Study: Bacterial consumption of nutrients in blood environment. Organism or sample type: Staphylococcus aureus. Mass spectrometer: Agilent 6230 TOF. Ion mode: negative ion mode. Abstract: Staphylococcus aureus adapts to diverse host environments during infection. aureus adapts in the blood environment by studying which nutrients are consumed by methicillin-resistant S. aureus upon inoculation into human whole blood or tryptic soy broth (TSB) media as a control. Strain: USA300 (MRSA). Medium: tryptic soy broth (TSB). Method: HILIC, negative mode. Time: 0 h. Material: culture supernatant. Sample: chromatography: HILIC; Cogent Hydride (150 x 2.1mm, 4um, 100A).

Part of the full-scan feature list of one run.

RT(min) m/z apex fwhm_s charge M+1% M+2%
2.63 469.102 3.0e4 11 - - -
2.63 536.008 2.7e4 14 - - -
2.63 336.886 2.4e4 15 - - -
2.63 345.020 2.2e4 15 - - -
2.63 372.082 1.5e4 12 1 31 -
2.63 735.224 1.2e4 21 - - -
2.63 377.052 1.2e4 20 - - -
2.63 470.099 1.1e4 8 - - -
2.63 475.030 1.1e4 24 - - -
2.63 584.182 1.1e4 5 - - -
2.63 188.003 8.8e3 8 - - -
2.63 608.168 8.5e3 7 - - -
2.63 690.380 7.3e3 10 - - -
2.63 527.131 7.1e3 11 - - -
2.63 511.158 7.0e3 13 - - -
2.63 284.915 6.9e3 17 - - -
2.63 561.117 6.5e3 11 - - -
2.63 416.099 6.4e3 10 - - -
2.63 389.068 6.3e3 13 - - -
2.64 406.075 4.7e4 30 1 17 -
2.64 463.132 3.7e4 10 1 18 -
2.64 365.048 2.3e4 14 - - -
2.64 578.195 1.9e4 14 1 31 -
2.64 540.224 1.6e4 13 1 51 -
2.64 504.054 1.4e4 24 - - -
2.64 594.213 1.3e4 11 - - -
2.64 810.247 1.2e4 14 1 47 -
2.64 362.028 1.2e4 41 - - -
2.64 712.265 1.1e4 18 - - -
2.64 820.305 1.1e4 9 1 49 48
2.64 712.186 9.7e3 10 - - -
2.64 751.196 9.2e3 17 - - -
2.64 479.112 9.2e3 13 - - -
2.64 459.129 8.8e3 11 - - -
2.64 486.044 8.7e3 16 - - -
2.64 772.758 8.6e3 27 - - -
2.64 243.075 8.5e3 11 - - -
2.64 492.164 8.5e3 12 - - -
2.64 713.257 7.9e3 23 - - -
2.64 633.204 7.7e3 11 - - -
2.64 326.990 7.2e3 12 - - -
2.66 380.084 4.2e4 10 - - -
2.66 564.200 2.9e4 8 1 35 -
2.66 505.244 2.4e4 10 1 29 -
2.66 478.062 2.3e4 8 - - -
2.66 278.981 1.5e4 12 - - -
2.66 516.228 1.4e4 11 - - -
2.66 499.134 1.4e4 10 - - -
2.66 887.918 1.4e4 13 - - -
2.66 734.215 1.4e4 23 - - -
2.66 606.179 1.2e4 6 - - -
2.66 402.996 1.2e4 20 - - -
2.66 582.181 1.0e4 14 - - -
2.66 519.256 1.0e4 13 - - -
2.66 793.406 9.7e3 11 - - -
2.66 436.155 8.2e3 13 - - -
2.66 792.313 7.6e3 8 - - -
2.66 347.030 7.5e3 14 - - -
2.66 600.175 7.2e3 9 - - -
2.66 489.124 7.1e3 15 - - -
2.66 487.132 7.0e3 10 - - -
2.66 534.168 7.0e3 13 - - -
2.66 437.059 6.9e3 9 - - -
2.66 377.105 6.4e3 12 - - -
2.66 496.932 6.3e3 7 - - -
2.68 587.264 4.9e4 12 - - -
2.68 550.024 3.6e4 11 1 16 -
2.68 491.226 2.7e4 9 1 30 -
2.68 370.064 2.5e4 14 1 29 -
2.68 568.201 2.5e4 14 - - -
2.68 455.111 2.1e4 33 - - -
2.68 485.123 2.1e4 25 1 35 -
2.68 199.000 1.8e4 11 - - -
2.68 540.168 1.7e4 13 - - -
2.68 498.056 1.5e4 14 - - -
2.68 337.053 1.5e4 15 - - -
2.68 351.071 1.4e4 17 - - -
2.68 254.911 1.4e4 15 - - -
2.68 588.259 1.4e4 13 - - -
2.68 522.092 1.4e4 10 - - -
2.68 581.096 1.4e4 14 - - -
2.68 504.156 1.2e4 17 - - -
2.68 394.956 1.2e4 11 - - -
2.68 557.990 1.2e4 17 - - -
2.68 941.314 1.2e4 17 1 46 -
2.68 541.152 1.1e4 24 - - -
2.68 722.327 1.1e4 10 - - -
2.68 409.212 1.1e4 8 - - -
2.68 529.133 1.1e4 14 1 48 -
2.68 352.890 1.0e4 12 - - -
2.68 689.287 9.9e3 12 - - -
2.68 570.177 9.8e3 12 - - -
2.68 470.103 9.6e3 4 - - -
2.68 435.033 9.3e3 9 - - -
2.68 624.222 8.9e3 17 - - -
2.68 662.185 8.2e3 9 - - -
2.68 558.151 8.1e3 16 - - -
2.68 636.227 7.9e3 13 - - -
2.68 515.121 7.9e3 10 - - -
2.68 548.185 7.9e3 10 - - -
2.68 449.194 7.8e3 10 - - -
2.68 538.174 7.3e3 10 - - -
2.68 297.074 7.1e3 14 - - -
2.68 581.197 6.9e3 15 - - -
2.68 556.145 6.6e3 20 - - -
2.68 335.067 6.5e3 17 - - -
2.68 269.085 6.5e3 9 - - -
2.68 297.150 6.5e3 13 - - -
2.68 598.161 6.4e3 6 - - -
2.68 496.146 6.4e3 10 - - -
2.69 296.980 4.4e4 11 - - -
2.69 423.159 3.5e4 12 - - -
2.69 424.115 3.4e4 19 - - -
2.69 461.153 2.7e4 11 1 31 -
2.69 592.179 1.9e4 13 1 34 -
2.69 197.894 1.7e4 17 - - -
2.69 311.167 1.7e4 37 - - -
2.69 325.182 1.6e4 41 - - -
2.69 171.010 1.2e4 35 - - -
2.69 529.126 1.2e4 13 - - -
2.69 509.149 1.1e4 22 - - -
2.69 367.101 1.0e4 20 - - -
2.69 701.049 9.4e3 17 - - -
2.69 272.923 8.5e3 15 - - -
2.69 443.115 8.4e3 21 - - -
2.69 339.198 8.3e3 12 - - -
2.69 610.150 8.2e3 11 - - -
2.69 184.984 7.1e3 18 - - -
2.69 282.963 7.0e3 12 - - -
2.69 334.992 6.9e3 8 - - -
2.69 559.145 6.8e3 6 - - -
2.69 516.120 6.4e3 8 - - -
2.71 224.864 3.9e4 14 - - -
2.71 409.143 3.6e4 11 - - -
2.71 437.171 1.8e4 8 - - -
2.71 357.088 9.4e3 11 - - -
2.71 569.234 8.6e3 7 - - -
2.71 552.177 8.0e3 8 - - -
2.71 275.045 7.7e3 8 - - -
2.71 791.229 7.1e3 13 - - -
2.73 210.913 5.0e4 13 - - -
2.73 669.982 4.4e4 15 1 15 -
2.73 229.046 4.3e4 10 - - -
2.73 484.116 3.4e4 21 - - -
2.73 395.059 2.7e4 23 - - -
2.73 789.941 1.9e4 14 - - -
2.73 523.091 1.7e4 10 - - -
2.73 268.988 1.4e4 13 - - -
2.73 691.964 1.3e4 17 - - -
2.73 478.154 9.7e3 12 - - -
2.73 239.073 9.4e3 5 - - -
2.73 226.862 9.0e3 10 - - -
2.73 291.047 8.4e3 16 - - -
2.73 909.900 7.4e3 14 - - -
2.73 1007.879 7.4e3 11 - - -
2.73 623.239 7.1e3 20 - - -
2.73 335.963 7.0e3 11 - - -
2.73 178.882 6.5e3 14 - - -
2.73 263.017 6.3e3 12 - - -
2.74 572.005 4.4e4 15 1 15 -
2.74 159.964 2.7e4 29 - - -
2.74 133.922 2.5e4 80 - - -
2.74 612.158 2.0e4 21 1 37 -
2.74 233.946 1.9e4 11 - - -
2.74 911.184 1.9e4 14 - - -
2.74 474.030 1.7e4 19 - - -
2.74 231.043 1.4e4 11 - - -
2.74 187.001 9.8e3 26 - - -
2.74 1053.874 9.1e3 33 - - -
2.74 301.057 8.8e3 37 - - -
2.74 1031.144 8.6e3 15 - - -
2.74 429.107 7.4e3 7 - - -
2.74 1129.121 7.2e3 11 - - -
2.74 603.083 6.8e3 10 - - -
2.76 115.919 4.5e4 82 - - -
2.76 114.932 3.9e4 37 - - -
2.76 1056.965 2.5e4 50 - - -
2.76 1158.987 2.3e4 51 1 31 -
2.76 166.965 1.3e4 30 - - -
2.76 1057.908 1.1e4 37 - - -
2.76 204.972 6.9e3 11 - - -
2.76 181.023 6.6e3 6 - - -
2.78 1055.891 2.9e4 39 - - -
2.78 813.212 2.0e4 13 1 42 -
2.78 376.054 1.2e4 18 - - -
2.78 1009.159 6.9e3 11 - - -
2.78 171.064 6.2e3 65 - - -
2.79 271.989 3.1e4 36 - - -
2.79 124.997 1.3e4 42 - - -
2.79 611.178 1.2e4 11 - - -
2.79 130.927 1.2e4 71 - - -
2.79 113.934 9.0e3 41 - - -
2.79 168.981 7.7e3 22 - - -
2.79 526.133 7.3e3 15 - - -
2.79 576.015 6.9e3 9 - - -
2.79 912.188 6.6e3 12 - - -
2.79 933.168 6.4e3 12 - - -
2.81 535.118 5.6e4 11 1 20 -
2.81 478.039 2.9e4 11 - - -
2.81 625.223 1.7e4 17 1 35 -
2.81 378.918 9.2e3 182 - - -
2.81 593.988 8.1e3 18 - - -
2.81 815.933 7.9e3 10 - - -
2.81 539.169 7.7e3 7 - - -
2.81 138.858 6.5e3 21 - - -
2.83 370.043 4.9e4 13 - - -
2.83 495.093 1.5e4 16 - - -
2.83 695.254 1.5e4 16 1 35 -
2.83 568.263 1.2e4 13 - - -
2.83 514.184 1.1e4 12 - - -
2.83 582.279 1.1e4 15 - - -
2.83 715.233 1.0e4 16 1 53 -
2.83 506.157 9.4e3 4 - - -
2.83 428.123 9.0e3 7 - - -
2.83 494.185 8.6e3 6 - - -
2.83 637.162 8.5e3 9 - - -
2.83 663.164 7.7e3 5 - - -
2.83 180.979 7.5e3 39 - - -
2.83 275.051 7.4e3 5 - - -
2.83 440.082 6.9e3 9 - - -
2.83 761.132 6.5e3 6 - - -
2.84 491.164 5.5e4 10 - - -
2.84 380.063 3.1e4 10 - - -
2.84 407.163 2.6e4 8 1 29 -
2.84 513.194 2.5e4 14 - - -
2.84 338.075 1.7e4 13 - - -
2.84 492.174 1.6e4 10 - - -
2.84 319.085 1.4e4 9 - - -
2.84 537.147 1.3e4 8 - - -
2.84 520.163 1.1e4 14 - - -
2.84 326.136 1.1e4 9 - - -
2.84 636.238 1.0e4 12 - - -
2.84 356.017 1.0e4 12 - - -
2.84 527.225 9.8e3 8 - - -
2.84 475.145 9.6e3 5 - - -
2.84 297.079 9.1e3 11 - - -
2.84 417.074 9.0e3 11 - - -
2.84 548.174 8.1e3 12 - - -
2.84 165.026 7.5e3 11 - - -
2.84 695.974 7.0e3 10 - - -
2.84 320.065 6.8e3 10 - - -
2.84 79.957 6.7e3 43 - - -
2.86 294.067 5.3e4 13 - - -
2.86 231.930 2.4e4 98 - - -
2.86 362.110 1.1e4 15 - - -
2.86 500.022 1.0e4 8 - - -
2.86 597.997 1.0e4 12 - - -
2.86 314.053 7.8e3 31 - - -
2.86 302.097 7.4e3 20 - - -
2.86 232.944 6.8e3 8 - - -
2.86 352.085 6.4e3 12 - - -
2.88 385.135 4.3e4 22 - - -
2.88 421.181 3.2e4 9 1 29 -
2.88 318.061 2.2e4 13 - - -
2.88 554.179 1.7e4 32 - - -
2.88 328.185 1.0e4 7 - - -
2.88 282.083 9.9e3 10 - - -
2.88 500.025 9.2e3 11 - - -
2.88 565.196 8.4e3 10 - - -
2.88 617.247 7.6e3 15 - - -
2.88 496.012 7.2e3 14 - - -
2.88 438.155 6.7e3 6 - - -
2.88 717.956 6.6e3 10 - - -
2.88 223.043 6.5e3 22 - - -
2.88 402.056 6.3e3 6 - - -
2.89 493.113 2.2e4 19 - - -
2.89 308.094 2.1e4 30 - - -
2.89 312.060 1.4e4 12 - - -
2.89 486.144 9.2e3 5 - - -
2.89 601.160 8.3e3 7 - - -
2.89 588.248 7.7e3 12 - - -
2.89 187.004 7.4e3 10 - - -
2.91 146.922 2.1e4 84 - - -
2.91 709.243 1.9e4 15 1 47 -
2.91 154.970 1.4e4 101 - - -
2.91 250.058 1.3e4 7 - - -
2.91 471.111 1.2e4 23 - - -
2.91 521.106 1.1e4 14 - - -
2.91 515.137 9.9e3 18 - - -
2.91 674.780 9.0e3 41 - - -
2.93 487.168 3.3e4 9 1 30 -
2.93 410.147 1.0e4 17 - - -
2.93 258.055 7.0e3 19 - - -
2.93 503.148 7.0e3 10 - - -
2.93 508.144 6.7e3 8 - - -
2.93 157.009 6.4e3 39 - - -
2.93 738.285 6.4e3 8 - - -
2.94 611.265 4.1e4 15 1 35 -
2.94 507.124 3.3e4 12 - - -
2.94 246.064 2.8e4 13 - - -
2.94 765.210 2.7e4 16 1 35 -
2.94 423.132 2.5e4 15 - - -
2.94 885.169 1.3e4 17 - - -
2.94 248.057 1.2e4 7 - - -
2.94 357.106 1.1e4 12 - - -
2.94 456.845 1.1e4 46 - - -
2.94 334.036 9.7e3 17 - - -
2.94 486.153 9.0e3 7 - - -
2.94 576.804 8.6e3 34 - - -
2.94 448.080 8.2e3 19 - - -
2.96 1065.925 4.9e4 70 1 35 -
2.96 602.198 3.4e4 8 - - -
2.96 279.048 3.4e4 9 - - -
2.96 393.144 3.1e4 7 - - -
2.96 83.975 1.3e4 44 - - -
2.96 371.113 1.1e4 9 - - -
2.96 609.240 8.5e3 20 - - -
2.96 516.153 7.6e3 7 - - -
2.96 570.154 7.2e3 32 - - -
2.98 477.127 4.2e4 5 - - -
2.98 142.927 3.1e4 81 - - -
2.98 295.015 2.3e4 13 - - -
2.98 504.211 2.1e4 8 - - -
2.98 408.076 1.5e4 16 - - -
2.98 295.059 1.4e4 11 - - -
2.98 603.217 1.1e4 8 - - -
2.98 462.172 9.9e3 18 - - -
2.98 560.215 9.3e3 9 - - -
2.98 427.162 6.7e3 9 - - -
2.98 164.011 6.4e3 32 - - -
2.99 137.967 2.3e4 47 - - -
2.99 787.193 2.0e4 15 1 34 -
2.99 154.927 1.7e4 32 - - -
2.99 689.216 1.4e4 16 - - -
2.99 244.066 1.4e4 17 - - -
2.99 424.042 1.1e4 13 - - -
2.99 809.173 8.6e3 15 - - -
2.99 1005.128 8.1e3 15 - - -
2.99 573.239 6.7e3 18 - - -
2.99 588.238 6.5e3 9 - - -
3.01 200.065 9.7e3 11 - - -
3.01 427.086 8.1e3 11 - - -
3.01 347.079 7.8e3 7 - - -
3.03 461.154 1.6e4 13 - - -
3.03 387.134 1.3e4 15 - - -
3.03 907.149 8.2e3 15 - - -
3.03 914.305 7.8e3 9 - - -
3.03 323.086 6.7e3 9 - - -
3.04 409.142 3.4e4 12 - - -
3.04 298.044 2.8e4 11 - - -
3.04 447.137 2.5e4 13 - - -
3.04 236.045 2.4e4 11 - - -
3.04 564.204 1.6e4 13 - - -
3.04 580.199 1.4e4 15 - - -
3.04 496.240 1.4e4 10 - - -
3.04 540.152 1.3e4 14 - - -
3.04 644.284 1.2e4 17 - - -
3.04 377.103 1.1e4 12 - - -
3.04 463.117 1.1e4 14 - - -
3.04 605.209 9.7e3 18 1 53 -
3.04 669.245 8.7e3 14 - - -
3.04 240.993 8.6e3 45 - - -
3.04 801.893 8.2e3 15 - - -
3.04 462.237 7.9e3 13 - - -
3.04 512.232 7.9e3 14 - - -
3.04 418.004 7.4e3 9 - - -
3.04 396.135 7.3e3 5 - - -
3.04 543.212 7.2e3 7 - - -
3.04 581.211 7.1e3 15 - - -
3.04 367.106 6.8e3 13 - - -
3.04 84.976 6.8e3 32 - - -
3.04 500.155 6.8e3 9 - - -
3.04 382.111 6.4e3 9 - - -
3.06 395.121 2.8e4 24 - - -
3.06 441.103 2.4e4 17 - - -
3.06 561.975 2.0e4 19 - - -
3.06 659.952 1.7e4 17 - - -
3.06 141.923 1.4e4 97 - - -
3.06 545.119 1.4e4 8 - - -
3.06 524.110 1.2e4 16 - - -
3.06 516.146 8.7e3 10 - - -
3.06 290.086 8.1e3 37 - - -
3.08 539.993 2.0e4 16 - - -
3.08 399.149 1.8e4 11 1 36 -
3.08 457.107 9.2e3 8 - - -
3.08 204.971 6.7e3 24 - - -
3.08 959.986 6.5e3 30 - - -
3.09 482.222 3.1e4 17 1 34 -
3.09 346.073 2.5e4 17 - - -
3.09 310.095 1.3e4 16 - - -
3.09 349.157 1.3e4 11 - - -
3.09 323.032 1.3e4 27 - - -
3.09 583.957 1.3e4 19 - - -
3.09 681.934 1.2e4 18 - - -
3.09 571.273 1.0e4 8 - - -
3.09 412.028 9.7e3 21 - - -
3.09 401.140 8.1e3 12 - - -
3.09 779.912 8.1e3 15 - - -
3.09 92.927 7.6e3 27 - - -
3.09 501.133 6.8e3 20 - - -
3.11 466.221 1.7e4 13 - - -
3.11 492.216 1.5e4 9 1 49 -
3.11 434.143 1.2e4 18 - - -
3.11 689.089 1.1e4 15 - - -
3.11 428.149 9.2e3 10 - - -
3.11 828.397 7.6e3 17 - - -
3.11 500.161 7.3e3 14 - - -
3.13 699.187 4.6e4 21 1 33 -
3.13 478.169 1.9e4 16 - - -
3.13 471.117 8.8e3 9 - - -
